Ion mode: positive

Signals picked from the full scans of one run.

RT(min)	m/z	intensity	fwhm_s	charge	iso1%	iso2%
15.48	552.555	5.1e1	7	-	-	-
15.48	496.496	3.3e1	11	-	-	-
15.48	582.606	3.1e1	8	-	-	-
15.48	602.558	2.6e1	3	-	-	-
15.48	494.477	2.3e1	9	-	-	-
15.48	563.545	2.2e1	5	-	-	-
15.48	623.638	2.0e1	6	-	-	-
15.48	603.582	2.0e1	6	-	-	-
15.48	887.534	1.9e1	3	-	-	-
15.48	558.518	1.9e1	9	-	-	-
15.48	594.596	4.5e1	6	-	-	-
15.48	596.624	3.1e1	4	-	-	-
15.48	619.602	2.6e1	4	-	-	-
15.48	565.559	2.6e1	7	-	-	-
15.48	700.689	1.6e1	8	-	-	-
15.49	729.433	4.3e1	3	-	-	-
15.49	526.540	3.4e1	9	-	-	-
15.49	574.542	3.2e1	14	-	-	-
15.49	565.549	2.4e1	6	-	-	-
15.49	658.643	2.0e1	7	-	-	-
15.49	494.820	2.0e1	6	-	-	-
15.50	512.524	3.1e1	5	-	-	-
15.50	163.996	2.9e1	11	-	-	-
15.50	649.657	1.6e1	4	-	-	-
15.51	576.560	5.0e1	17	1	51	-
15.51	142.996	3.7e1	17	-	-	-
15.51	632.605	3.2e1	5	-	-	-
15.51	100.959	1.9e1	11	-	-	-
15.51	357.264	1.9e1	7	-	-	-
15.52	186.980	7.0e1	10	-	-	-
15.52	538.545	5.3e1	3	-	-	-
15.52	334.313	4.9e1	4	-	-	-
15.52	561.532	2.6e1	7	-	-	-
15.52	614.572	2.3e1	7	-	-	-
15.52	354.941	1.6e1	4	-	-	-
15.53	334.317	4.6e1	3	-	-	-
15.53	622.632	4.1e1	6	-	-	-
15.53	341.939	3.3e1	6	-	-	-
15.53	496.494	3.3e1	6	-	-	-
15.53	660.651	3.0e1	11	-	-	-
15.53	243.893	5.1e1	7	-	-	-
15.53	560.527	3.8e1	27	-	-	-
15.53	454.451	1.7e1	5	-	-	-
15.54	604.598	3.7e1	9	-	-	-
15.54	546.513	3.0e1	5	-	-	-
15.54	650.664	2.8e1	3	-	-	-
15.54	690.703	1.9e1	5	-	-	-
15.54	103.958	1.9e1	9	-	-	-
15.54	401.294	1.8e1	3	-	-	-
15.55	510.511	4.8e1	12	-	-	-
15.55	522.515	4.2e1	7	-	-	-
15.55	520.488	2.7e1	5	-	-	-
15.55	607.600	2.0e1	5	-	-	-
15.55	558.508	1.9e1	5	-	-	-
15.56	562.539	4.5e1	5	-	-	-
15.56	632.627	3.3e1	7	-	-	-
15.56	567.574	2.4e1	3	-	-	-
15.56	672.651	2.3e1	6	-	-	-
15.56	609.637	2.1e1	5	-	-	-
15.56	623.628	1.8e1	4	-	-	-
15.56	547.502	1.8e1	5	-	-	-
15.56	611.642	1.6e1	8	-	-	-
15.56	702.705	1.6e1	5	-	-	-
15.57	140.997	6.1e1	7	-	-	-
15.57	608.624	4.7e1	18	-	-	-
15.57	592.282	3.5e1	3	-	-	-
15.57	508.490	3.4e1	4	-	-	-
15.57	664.687	2.5e1	5	-	-	-
15.57	674.662	2.3e1	7	-	-	-
15.57	528.556	2.2e1	5	-	-	-
15.57	282.920	1.9e1	6	-	-	-
15.57	928.267	1.8e1	4	-	-	-
15.57	492.464	1.7e1	9	-	-	-
15.58	535.509	2.2e1	13	-	-	-
15.58	625.662	1.9e1	4	-	-	-
15.58	103.962	1.7e1	4	-	-	-
15.58	584.615	1.6e1	5	-	-	-
15.58	509.497	2.1e1	6	-	-	-
15.58	637.659	1.7e1	4	-	-	-
15.58	570.488	1.6e1	5	-	-	-
15.59	576.553	4.8e1	4	-	-	-
15.59	526.532	4.4e1	8	-	-	-
15.59	606.613	4.2e1	4	-	-	-
15.59	474.321	2.4e1	2	-	-	-
15.59	635.644	1.9e1	10	-	-	-
15.60	550.534	5.0e1	3	-	-	-
15.60	554.577	4.6e1	10	-	-	-
15.60	524.527	4.4e1	4	-	-	-
15.60	596.614	4.1e1	12	-	-	-
15.60	539.549	3.0e1	3	-	-	-
15.60	615.410	3.0e1	6	-	-	-
15.60	506.470	2.0e1	4	-	-	-
15.60	452.417	1.8e1	3	-	-	-
15.60	483.475	1.7e1	5	-	-	-
15.61	522.508	5.2e1	34	-	-	-
15.61	243.889	4.5e1	7	-	-	-
15.61	615.421	3.6e1	4	-	-	-
15.61	512.532	3.4e1	4	-	-	-
15.61	638.641	2.9e1	5	-	-	-
15.61	300.907	2.5e1	7	-	-	-
15.61	646.643	2.4e1	4	-	-	-
15.61	532.493	2.4e1	6	-	-	-
15.61	658.651	2.2e1	5	-	-	-
15.61	688.689	2.1e1	6	-	-	-
15.61	670.636	1.6e1	3	-	-	-
15.61	167.991	1.5e1	13	-	-	-
15.62	141.000	5.9e1	11	-	-	-
15.62	580.590	5.5e1	12	-	-	-
15.62	591.568	3.6e1	5	-	-	-
15.62	644.623	2.5e1	6	-	-	-
15.62	577.566	2.5e1	7	-	-	-
15.62	575.535	2.2e1	3	-	-	-
15.62	569.584	1.8e1	3	-	-	-
15.62	480.472	1.7e1	5	-	-	-
15.62	521.500	1.6e1	4	-	-	-
15.63	548.526	4.9e1	5	-	-	-
15.63	620.615	4.4e1	10	-	-	-
15.63	546.507	3.6e1	19	-	-	-
15.63	146.986	3.3e1	6	-	-	-
15.63	498.506	2.5e1	11	-	-	-
15.63	138.982	2.5e1	3	-	-	-
15.63	609.624	2.4e1	4	-	-	-
15.63	665.687	2.1e1	3	-	-	-
15.63	541.553	1.8e1	5	-	-	-
15.63	316.207	1.7e1	3	-	-	-
15.64	579.578	3.6e1	7	-	-	-
15.64	537.520	2.4e1	3	-	-	-
15.64	482.475	2.4e1	6	-	-	-
15.64	540.561	4.7e1	8	-	-	-
15.64	534.511	4.3e1	4	-	-	-
15.64	783.580	3.0e1	12	-	-	-
15.64	607.619	2.6e1	6	-	-	-
15.64	567.579	2.6e1	3	-	-	-
15.64	586.536	2.2e1	3	-	-	-
15.64	509.491	1.5e1	5	-	-	-
15.64	511.512	1.5e1	3	-	-	-
15.65	536.527	5.6e1	17	-	-	-
15.65	616.592	3.5e1	12	-	-	-
15.65	165.997	3.1e1	15	-	-	-
15.65	245.888	2.8e1	12	-	-	-
15.65	553.567	2.7e1	7	-	-	-
15.65	484.491	2.7e1	3	-	-	-
15.65	649.664	2.0e1	3	-	-	-
15.66	623.651	2.7e1	4	-	-	-
15.66	539.543	2.6e1	7	-	-	-
15.67	632.628	3.4e1	6	-	-	-
15.67	520.488	2.9e1	13	-	-	-
15.67	621.630	2.6e1	7	-	-	-
15.67	630.610	2.4e1	3	-	-	-
15.67	518.478	1.8e1	4	-	-	-
15.68	562.543	5.2e1	6	-	-	-
15.68	650.672	4.1e1	4	-	-	-
15.68	648.656	3.6e1	5	-	-	-
15.68	646.631	3.4e1	14	-	-	-
15.68	533.476	1.9e1	4	-	-	-
15.68	933.634	1.8e1	4	-	-	-
15.68	686.663	1.6e1	4	-	-	-
15.69	566.451	5.5e1	3	1	52	-
15.69	538.541	5.3e1	14	-	-	-
15.69	385.350	3.6e1	4	-	-	-
15.69	561.524	2.8e1	7	-	-	-
15.69	484.408	2.7e1	4	-	-	-
15.69	163.995	2.3e1	14	-	-	-
15.69	401.296	2.1e1	14	-	-	-
15.69	597.623	2.0e1	8	-	-	-
15.69	429.422	2.0e1	7	-	-	-
15.69	521.493	1.8e1	13	-	-	-
15.69	509.503	1.7e1	6	-	-	-
15.69	675.676	1.6e1	5	-	-	-
15.69	659.646	1.5e1	6	-	-	-
15.69	532.411	5.1e1	5	-	-	-
15.69	341.932	3.5e1	4	-	-	-
15.69	569.595	3.1e1	14	-	-	-
15.69	676.690	2.4e1	9	-	-	-
15.69	637.652	2.0e1	4	-	-	-
15.69	539.551	1.9e1	5	-	-	-
15.70	241.889	4.7e1	10	-	-	-
15.70	101.010	2.5e1	18	-	-	-
15.70	589.551	2.4e1	7	-	-	-
15.70	633.627	2.2e1	14	-	-	-
15.70	615.576	1.6e1	4	-	-	-
15.71	552.557	6.5e1	15	-	-	-
15.71	782.575	5.3e1	25	-	-	-
15.71	624.646	3.9e1	5	1	45	-
15.71	365.273	2.7e1	3	-	-	-
15.71	649.647	2.1e1	3	-	-	-
15.71	525.536	1.8e1	4	-	-	-
15.71	114.019	1.7e1	4	-	-	-
15.72	566.575	6.7e1	30	-	-	-
15.72	574.543	3.5e1	3	-	-	-
15.72	621.626	2.7e1	4	-	-	-
15.72	115.969	2.5e1	10	-	-	-
15.72	182.193	2.4e1	6	-	-	-
15.72	523.510	2.3e1	5	-	-	-
15.72	618.441	1.9e1	4	-	-	-
15.73	568.583	5.7e1	25	-	-	-
15.73	592.589	5.4e1	17	-	-	-
15.73	593.593	3.4e1	12	-	-	-
15.73	313.909	3.0e1	6	-	-	-
15.73	644.611	2.9e1	3	-	-	-
